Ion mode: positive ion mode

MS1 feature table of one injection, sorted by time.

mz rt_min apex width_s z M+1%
899.477 15.20 5.6e1 7 - -
1007.530 15.20 3.4e1 3 - -
947.499 15.21 1.1e2 8 - -
691.289 15.21 8.3e1 7 - -
907.502 15.21 8.2e1 4 - -
738.492 15.21 6.7e1 9 - -
942.527 15.21 4.4e1 6 - -
951.568 15.22 6.1e1 6 1 58
854.570 15.22 4.4e1 4 - -
111.520 15.22 3.7e1 20 - -
505.739 15.22 3.4e1 4 - -
729.381 15.23 1.4e2 8 - -
843.494 15.23 7.2e1 8 1 73
656.272 15.23 6.2e1 7 - -
704.451 15.23 5.4e1 3 - -
719.274 15.23 4.0e1 5 - -
693.311 15.23 3.7e1 3 - -
820.472 15.24 1.4e2 7 1 51
990.530 15.24 1.2e2 6 - -
884.498 15.24 1.2e2 6 - -
690.407 15.24 8.7e1 8 - -
661.405 15.24 6.7e1 4 - -
782.568 15.24 5.5e1 5 - -
745.332 15.24 4.8e1 7 - -
884.985 15.24 4.6e1 6 1 89
870.392 15.24 4.5e1 5 - -
881.428 15.24 4.3e1 6 - -
996.630 15.24 3.5e1 4 - -
475.307 15.25 1.2e2 15 - -
410.197 15.25 1.1e2 7 2 48
879.557 15.25 8.9e1 9 1 65
640.271 15.25 8.4e1 7 - -
887.413 15.25 8.2e1 7 - -
823.547 15.25 8.0e1 3 - -
597.429 15.25 7.5e1 3 - -
706.410 15.25 6.8e1 4 - -
811.398 15.25 6.6e1 3 - -
737.391 15.25 6.6e1 4 - -
543.367 15.25 6.0e1 9 - -
349.128 15.25 5.1e1 5 - -
101.009 15.25 4.9e1 45 - -
710.447 15.25 4.5e1 7 - -
228.197 15.25 4.1e1 6 - -
767.489 15.26 1.6e2 8 - -
724.415 15.26 1.5e2 7 - -
776.429 15.26 1.4e2 6 1 58
718.410 15.26 1.3e2 6 - -
699.414 15.26 1.1e2 10 - -
695.359 15.26 1.1e2 9 - -
531.371 15.26 1.0e2 4 1 34
867.411 15.26 9.9e1 6 - -
673.276 15.26 9.7e1 4 1 52
773.392 15.26 9.1e1 6 - -
607.278 15.26 9.0e1 9 - -
335.258 15.26 8.4e1 10 - -
678.377 15.26 8.2e1 7 - -
226.179 15.26 6.8e1 6 - -
868.400 15.26 6.1e1 3 - -
888.401 15.26 5.6e1 5 - -
618.420 15.26 4.6e1 5 - -
418.205 15.26 3.9e1 5 - -
659.277 15.26 1.5e2 7 - -
764.449 15.26 1.2e2 7 - -
609.281 15.26 1.2e2 8 - -
781.516 15.26 1.1e2 6 - -
642.276 15.26 1.1e2 7 - -
849.524 15.26 8.9e1 3 - -
660.411 15.26 7.7e1 7 - -
541.389 15.26 7.3e1 8 1 42
766.472 15.26 7.2e1 3 - -
349.239 15.26 6.1e1 10 - -
487.340 15.26 6.0e1 6 - -
590.480 15.26 5.9e1 15 - -
619.348 15.26 5.6e1 6 - -
850.548 15.26 5.3e1 7 - -
660.270 15.26 5.2e1 5 - -
497.314 15.26 5.1e1 4 - -
573.379 15.26 5.1e1 9 - -
825.398 15.26 4.5e1 4 - -
756.427 15.26 4.5e1 4 - -
751.385 15.27 1.5e2 6 - -
276.270 15.27 1.5e2 10 1 31
725.453 15.27 1.4e2 8 1 62
591.260 15.27 1.3e2 10 - -
764.461 15.27 1.3e2 8 - -
789.940 15.27 1.3e2 6 1 68
609.273 15.27 1.2e2 8 - -
711.359 15.27 1.2e2 8 - -
595.476 15.27 1.0e2 7 - -
513.355 15.27 8.7e1 8 1 43
593.857 15.27 8.5e1 4 - -
798.947 15.27 7.6e1 8 - -
700.425 15.27 7.1e1 8 - -
1213.547 15.27 6.3e1 6 1 68
571.458 15.27 5.4e1 4 - -
703.280 15.27 5.4e1 4 - -
644.282 15.27 4.8e1 4 - -
140.986 15.27 4.6e1 6 - -
270.276 15.27 4.0e1 9 - -
483.258 15.27 3.5e1 4 - -
